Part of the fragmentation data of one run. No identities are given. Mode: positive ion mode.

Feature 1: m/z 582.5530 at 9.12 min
vs (70-100%):
513.2021	564.2429
s (30-70%):
510.2318	514.2134	565.2458
m (10-30%):
511.2287	512.1917	515.2549	524.1501	546.2306	566.2460
w (0-10%):
330.2295	393.1001	394.1923	406.1397	434.1952	448.2415	463.3477	485.2329	492.2318	536.1955	554.2272

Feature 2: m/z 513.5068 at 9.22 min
vs (70-100%):
495.2062
s (30-70%):
208.0517	209.0378	210.0640	325.1277	352.1623	365.2090	366.1631	367.1679	368.1412	377.1840	380.1389	395.1520	396.1936	434.1996	496.1462
m (10-30%):
197.0520	236.1019	350.1176	362.0984	364.1379	498.1688

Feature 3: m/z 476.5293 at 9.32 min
vs (70-100%):
202.0131
m (10-30%):
257.1767	275.2247
w (0-10%):
148.0686	159.9902	187.1150	201.1280	203.0219	258.1828	270.0656	282.0597	309.1081	390.1650	400.0853	416.1372	434.2155	442.0111	444.1409	458.2683	459.1823	460.2500	462.1418

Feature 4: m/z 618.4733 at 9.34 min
vs (70-100%):
532.2242
s (30-70%):
533.2455	600.2337
m (10-30%):
347.1893	531.1938	550.2653	599.2836	601.2561
w (0-10%):
233.1240	276.1075	284.1932	286.1769	514.2200	515.2709	518.3046	534.1842	541.2391	551.2133	559.2371	581.1536	582.2068	602.3114

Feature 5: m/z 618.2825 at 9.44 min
vs (70-100%):
347.1679
s (30-70%):
600.2699
m (10-30%):
278.0905	348.1623	530.1998	531.2037	532.2058	585.2848	598.2787	601.2474
w (0-10%):
284.1803	286.2054	360.2198	533.1732	546.2349	547.1848	548.1981	549.2456	572.3236	580.2775	599.3474	602.2616

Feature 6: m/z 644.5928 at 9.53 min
vs (70-100%):
558.2492
s (30-70%):
559.2062
m (10-30%):
560.2080	566.2937	576.1620	626.2098
w (0-10%):
198.0848	245.0538	422.1688	440.2417	479.2230	480.2640	481.1392	498.1364	508.2196	530.3037	540.2444	548.2300	567.3612	577.4087	609.2855	627.2954

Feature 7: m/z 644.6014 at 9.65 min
vs (70-100%):
558.2042
s (30-70%):
557.2194	626.2590
m (10-30%):
559.2326	566.2277	574.1837	575.2159	576.1224	625.3265	627.2864	628.2687
w (0-10%):
278.0258	456.1337	480.1838	481.1392	560.1555	567.2386	584.1913	596.2272	608.3595	611.0641	613.1274

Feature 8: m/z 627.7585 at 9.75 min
vs (70-100%):
543.2505
s (30-70%):
541.2972
m (10-30%):
542.2848
w (0-10%):
528.2552	610.2260

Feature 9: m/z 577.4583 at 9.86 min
vs (70-100%):
559.0651
s (30-70%):
527.0480
m (10-30%):
528.0484	560.0211
w (0-10%):
529.0334	545.0526	561.1084

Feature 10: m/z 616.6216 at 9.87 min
vs (70-100%):
598.1918
s (30-70%):
547.1866
m (10-30%):
544.1445	546.1129	548.1457	549.0579	558.1381	599.1726	600.1726
w (0-10%):
244.0394	428.1740	486.1996	514.2074	529.2363	530.2422	531.1660	545.1821	559.1016	560.2273	580.1599	588.1826	589.1453

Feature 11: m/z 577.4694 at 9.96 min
vs (70-100%):
559.0558
s (30-70%):
527.0618	560.0261
m (10-30%):
528.0255
w (0-10%):
529.0545	545.0662	561.0100

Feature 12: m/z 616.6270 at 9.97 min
vs (70-100%):
547.1610	598.1794
s (30-70%):
529.2256	540.2379	545.2226	546.1882	548.1742	597.2782	599.1923	600.1768
m (10-30%):
360.1666	428.1074	530.2125	531.2175	532.2694	541.2154	544.1931	549.1383	558.2213	582.2281	583.2483	587.2081

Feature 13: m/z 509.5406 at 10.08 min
vs (70-100%):
441.1805
s (30-70%):
385.1422	442.1831	453.1803
m (10-30%):
198.1377	373.1172	454.1481
w (0-10%):
196.0965	199.0746	242.0437	254.0897	266.1797	322.1818	374.1508	386.1305	397.1676	398.0889	439.2054	455.1761

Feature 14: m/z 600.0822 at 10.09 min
vs (70-100%):
513.2665
s (30-70%):
514.2156	539.0247	580.2585	582.2479
m (10-30%):
495.0674	512.2467	515.2375	528.2177	529.2047	530.2289	540.0591	562.2025	581.2258	583.3822
w (0-10%):
316.1636	450.2819	496.1088	522.2935	524.2185	544.2026	563.2308

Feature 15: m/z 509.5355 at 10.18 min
vs (70-100%):
441.1653
s (30-70%):
385.1248	453.1643
m (10-30%):
198.1076	373.1715	386.1310	442.1758	454.1853
w (0-10%):
199.1011	242.0750	254.0876	266.1597	339.1301	374.1327	387.1857	397.1532	439.2149

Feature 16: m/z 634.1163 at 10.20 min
vs (70-100%):
558.1702
s (30-70%):
547.1647
m (10-30%):
546.2249	548.1929	549.1861	559.1785	614.2691	615.2055	616.1733	617.2122
w (0-10%):
377.1649	528.2338	544.1691	545.2482	562.2158	564.0505	565.1630	598.1881

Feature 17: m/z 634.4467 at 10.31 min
vs (70-100%):
547.1793	558.2009
s (30-70%):
546.2818	549.1448	615.2044
m (10-30%):
548.1613	559.1682	616.1843	617.2087
w (0-10%):
358.1772	359.1410	379.2411	529.2114	540.2480	545.2799	556.2030	557.2249	563.2030	564.2268	600.2098	601.2253	614.2247

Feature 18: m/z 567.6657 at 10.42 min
vs (70-100%):
481.2404	483.2375
s (30-70%):
482.2223
w (0-10%):
480.2064	496.1623	498.1953	548.2318	550.2755	551.3359

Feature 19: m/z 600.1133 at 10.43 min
vs (70-100%):
582.2585	584.2094
s (30-70%):
541.2396	585.2063
m (10-30%):
513.2253	514.2393	515.2592	542.2136	564.2429	566.2125	583.2572
w (0-10%):
248.1024	394.2225	523.2462	528.2961	530.2294	531.1736	539.0026	546.2324	580.2809	581.2406	586.2461

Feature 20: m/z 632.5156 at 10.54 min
vs (70-100%):
318.0806	372.0459
m (10-30%):
319.0658	373.0677	545.1982
w (0-10%):
201.9835	320.0810	546.2175	547.1514	600.2086	601.1810	614.2701

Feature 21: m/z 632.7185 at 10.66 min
vs (70-100%):
318.0972	372.0667
s (30-70%):
545.2255	547.1807
m (10-30%):
319.0446	373.0404	546.2546	615.3549	616.2121
w (0-10%):
320.0724	374.0533	548.1370	558.1829	562.1495	563.1819	564.1174	574.1973	599.2747	600.1451	601.1609	613.2370	614.1792

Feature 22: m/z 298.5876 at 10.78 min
vs (70-100%):
183.0953	279.1268
s (30-70%):
280.2357
m (10-30%):
184.0273	223.0519	261.1725
w (0-10%):
113.1468	164.2092	169.1155	187.0529	195.0842	199.8969	224.1155	246.1468	253.1774	256.9904	263.0531	263.3061	270.0531	278.3159	278.7408	282.3028

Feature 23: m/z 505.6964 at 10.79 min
vs (70-100%):
490.2667
s (30-70%):
491.2851
m (10-30%):
198.0830
w (0-10%):
430.1971	472.2148	473.2845	488.2636	489.2477	492.2411

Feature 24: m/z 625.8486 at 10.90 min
vs (70-100%):
539.2156	541.2210
s (30-70%):
540.2023
w (0-10%):
526.2311	538.2288	558.2583	608.2459

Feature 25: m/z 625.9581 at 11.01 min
vs (70-100%):
539.2433
s (30-70%):
540.2078
m (10-30%):
541.2515
w (0-10%):
538.2590	554.2076	558.2421	567.2280	593.1863	594.1860	606.1219	608.3412	610.2173

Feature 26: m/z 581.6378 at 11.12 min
vs (70-100%):
566.2358
s (30-70%):
523.2244	567.2229
m (10-30%):
512.2736	524.2236	562.2319	564.2166	565.2698
w (0-10%):
276.1171	302.1371	436.2292	445.1470	448.0842	497.2391	513.2549	522.1833	546.1760	547.1714	548.2839	550.3696	563.2148	568.1890

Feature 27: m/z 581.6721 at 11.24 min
vs (70-100%):
514.1985
s (30-70%):
512.2024	566.2255	568.2093
m (10-30%):
260.1318	497.2071	500.1847	523.1996	532.2184	564.2562	567.1849
w (0-10%):
208.1056	262.0838	330.1690	394.1729	422.1496	494.1754	498.1410	510.2395	513.2488	524.2434	525.1885

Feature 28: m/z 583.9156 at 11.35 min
vs (70-100%):
514.2302
s (30-70%):
515.2199	566.2651
m (10-30%):
496.2101	497.2270	498.2207	512.2316	564.2698	567.2546	568.2055
w (0-10%):
260.1073	478.1759	499.2657	500.2416	508.2120	509.1932	513.2097	516.1697	525.2415	548.2242	565.3016	569.2367

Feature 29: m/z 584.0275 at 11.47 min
vs (70-100%):
514.2433
s (30-70%):
497.2267	515.1902	564.2521	566.2742	567.2466
m (10-30%):
314.1431	496.1724	498.2205	499.2522	512.1688	513.2089	524.2241	565.3302	568.2690	569.1431
w (0-10%):
500.1590	508.2809	516.1805	525.2380	526.1428	548.2438

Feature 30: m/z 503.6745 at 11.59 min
vs (70-100%):
488.2399
s (30-70%):
489.2172
m (10-30%):
198.1198	486.2619
w (0-10%):
430.2067	431.1954	445.2458	446.1693	487.2740	490.2216

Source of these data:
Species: Fungi
Instrument: amaZon X
Preparation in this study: Crude extracts of fungal strains in pure culture analysed by UPLC-ESI-MS/MS on an amaZon X ion trap.
This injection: setting: root endosphere isolate; method: UPLC-ESI-MS/MS, amaZon X; material: crude extract of pure fungal culture
Project: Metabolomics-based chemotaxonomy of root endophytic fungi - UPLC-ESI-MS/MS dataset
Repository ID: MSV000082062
